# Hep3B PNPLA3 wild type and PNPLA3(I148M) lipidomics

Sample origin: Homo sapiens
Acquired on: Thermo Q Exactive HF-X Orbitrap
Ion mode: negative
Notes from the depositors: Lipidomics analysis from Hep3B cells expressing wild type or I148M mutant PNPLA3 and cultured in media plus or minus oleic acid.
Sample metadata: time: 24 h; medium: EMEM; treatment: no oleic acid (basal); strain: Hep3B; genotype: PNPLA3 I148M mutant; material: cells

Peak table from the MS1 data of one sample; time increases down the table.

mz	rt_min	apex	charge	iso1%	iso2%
485.000	21.54	2.4e5	-	-	-
523.510	21.54	2.3e5	1	40	-
565.557	21.54	2.0e5	-	-	-
325.184	21.54	1.9e5	1	22	-
677.682	21.54	1.8e5	1	61	17
663.666	21.54	1.7e5	1	57	-
579.572	21.54	1.5e5	-	-	-
241.996	21.54	1.4e5	2	34	-
649.651	21.54	1.4e5	1	63	-
691.697	21.54	1.4e5	1	51	-
621.619	21.54	1.2e5	1	48	-
339.200	21.54	1.2e5	-	-	-
635.635	21.54	1.1e5	-	-	-
498.153	21.54	9.8e4	-	-	-
486.997	21.54	9.3e4	-	-	-
559.440	21.54	8.8e4	1	45	-
538.529	21.54	8.8e4	-	-	-
960.896	21.54	8.0e4	-	-	-
218.878	21.54	7.3e4	-	-	-
587.472	21.54	7.2e4	-	-	-
789.807	21.54	7.1e4	1	49	-
242.994	21.54	6.8e4	-	-	-
773.641	21.54	6.4e4	1	67	-
608.608	21.54	5.9e4	-	-	-
804.576	21.54	5.4e4	-	-	-
539.505	21.54	5.3e4	-	-	-
775.792	21.54	5.0e4	-	-	-
412.388	21.54	4.8e4	-	-	-
707.692	21.54	4.7e4	-	-	-
762.779	21.54	4.6e4	-	-	-
647.466	21.54	4.6e4	-	-	-
615.503	21.54	4.4e4	1	48	-
437.400	21.54	4.3e4	-	-	-
567.536	21.54	4.2e4	-	-	-
767.751	21.54	4.1e4	-	-	-
441.395	21.54	4.1e4	-	-	-
311.169	21.56	2.3e5	-	-	-
959.828	21.56	1.3e5	-	-	-
297.153	21.56	9.0e4	-	-	-
315.254	21.56	4.8e4	-	-	-
